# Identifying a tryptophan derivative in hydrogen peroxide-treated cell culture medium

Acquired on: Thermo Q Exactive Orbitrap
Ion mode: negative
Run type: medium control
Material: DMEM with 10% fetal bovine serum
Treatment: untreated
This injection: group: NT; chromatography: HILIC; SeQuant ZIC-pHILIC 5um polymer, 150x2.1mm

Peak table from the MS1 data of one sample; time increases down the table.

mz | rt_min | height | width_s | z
305.118 | 3.08 | 3.9e5 | 17 | -
143.107 | 3.10 | 4.4e5 | 15 | -
106.020 | 3.14 | 3.6e5 | 10 | -
242.176 | 3.20 | 7.6e5 | 10 | 1
106.060 | 3.20 | 4.0e5 | 12 | 1
187.006 | 3.26 | 4.6e5 | 10 | -
129.091 | 3.26 | 3.2e5 | 10 | -
164.977 | 3.33 | 1.2e6 | 9 | 1
93.033 | 3.33 | 6.6e5 | 13 | 1
194.988 | 3.33 | 3.8e5 | 9 | -
199.076 | 3.36 | 6.4e6 | 12 | 1
193.099 | 3.36 | 5.6e5 | 8 | -
207.012 | 3.36 | 3.4e5 | 9 | -
129.055 | 3.38 | 1.5e7 | 7 | 1
135.075 | 3.38 | 1.2e6 | 7 | -
115.075 | 3.38 | 9.3e5 | 7 | 1
113.005 | 3.46 | 4.8e5 | 6 | -
112.962 | 3.50 | 1.2e6 | 15 | 1
68.995 | 3.52 | 8.7e6 | 14 | 1
146.024 | 3.52 | 5.5e5 | 13 | 1
112.984 | 3.54 | 1.1e8 | 14 | 1
174.985 | 3.57 | 1.0e6 | 14 | 1
113.006 | 3.66 | 1.0e6 | 7 | -
121.028 | 3.66 | 6.1e5 | 7 | -
121.028 | 3.72 | 1.1e6 | 10 | 1
150.001 | 3.77 | 2.6e6 | 13 | 1
149.000 | 3.79 | 3.9e5 | 13 | -
121.028 | 3.83 | 5.0e5 | 8 | -
91.021 | 3.85 | 5.6e6 | 21 | -
165.978 | 3.92 | 3.5e6 | 13 | 1
115.039 | 3.98 | 7.3e5 | 35 | -
82.029 | 4.09 | 4.9e5 | 15 | -
106.020 | 4.09 | 4.0e5 | 21 | -
106.060 | 4.20 | 3.4e5 | 12 | -
96.056 | 4.25 | 3.4e5 | 37 | -
107.024 | 4.28 | 4.2e5 | 58 | -
114.935 | 4.31 | 1.3e6 | 19 | -
116.933 | 4.31 | 6.1e5 | 18 | -
123.901 | 4.31 | 4.5e5 | 25 | -
106.020 | 4.31 | 3.3e5 | 18 | -
105.935 | 4.33 | 2.3e5 | 22 | -
101.060 | 4.35 | 3.7e5 | 57 | -
106.059 | 4.35 | 3.2e5 | 8 | -
121.028 | 4.50 | 2.6e5 | 24 | -
121.040 | 4.63 | 1.8e6 | 19 | 1
106.020 | 4.67 | 3.1e5 | 8 | -
165.077 | 4.69 | 5.1e5 | 32 | 1
166.053 | 5.19 | 1.1e6 | 426 | -
87.044 | 5.19 | 5.3e5 | 29 | 1
106.060 | 5.32 | 2.8e5 | 31 | -
82.029 | 5.32 | 2.6e5 | 8 | -
133.991 | 5.35 | 4.2e5 | 19 | -
82.029 | 5.39 | 2.5e5 | 32 | -
166.017 | 5.62 | 3.7e6 | 22 | 1
131.035 | 5.88 | 4.0e5 | 9 | -
134.046 | 5.90 | 2.3e5 | 22 | 1
135.043 | 5.93 | 4.4e5 | 20 | 1
136.040 | 5.95 | 2.9e5 | 20 | -
87.008 | 5.99 | 2.3e5 | 22 | -
136.019 | 6.01 | 3.0e5 | 20 | -
132.011 | 6.03 | 5.9e5 | 23 | 1
259.120 | 6.10 | 2.8e5 | 27 | -
218.103 | 6.16 | 2.9e6 | 26 | 1
186.078 | 6.16 | 5.8e5 | 29 | -
198.078 | 6.16 | 2.9e5 | 26 | 1
73.028 | 6.21 | 1.3e6 | 22 | 1
132.056 | 6.23 | 1.7e6 | 29 | -
145.051 | 6.23 | 1.2e6 | 29 | 1
131.035 | 6.23 | 1.0e6 | 27 | 1
133.051 | 6.23 | 8.2e5 | 29 | -
121.051 | 6.23 | 6.4e5 | 29 | 1
148.051 | 6.23 | 6.0e5 | 29 | 1
136.051 | 6.23 | 6.0e5 | 29 | -
157.051 | 6.23 | 5.4e5 | 24 | 1
171.067 | 6.23 | 5.3e5 | 26 | -
122.035 | 6.23 | 4.7e5 | 29 | 1
130.040 | 6.23 | 4.7e5 | 27 | -
159.067 | 6.23 | 4.6e5 | 29 | -
118.040 | 6.23 | 4.2e5 | 29 | 1
147.067 | 6.23 | 4.1e5 | 29 | 1
134.035 | 6.23 | 3.6e5 | 29 | -
175.062 | 6.23 | 3.2e5 | 29 | -
177.077 | 6.23 | 2.9e5 | 29 | -
172.062 | 6.23 | 2.9e5 | 24 | -
149.046 | 6.23 | 2.9e5 | 29 | -
162.066 | 6.23 | 2.8e5 | 29 | -
108.019 | 6.23 | 2.8e5 | 29 | -
90.009 | 6.23 | 2.6e5 | 24 | -
189.078 | 6.23 | 2.6e5 | 29 | -
173.082 | 6.23 | 2.4e5 | 26 | -
190.073 | 6.23 | 2.2e5 | 11 | 1
124.006 | 6.30 | 4.1e5 | 17 | -
82.953 | 6.64 | 5.9e5 | 13 | -
84.950 | 6.64 | 2.3e5 | 11 | -
131.035 | 6.69 | 6.2e5 | 19 | -
111.019 | 6.74 | 5.0e5 | 20 | 1
112.016 | 6.76 | 5.6e5 | 19 | 1
243.062 | 6.78 | 2.8e5 | 18 | 1
307.055 | 6.80 | 4.6e5 | 12 | 1
306.058 | 6.80 | 3.5e5 | 13 | 1
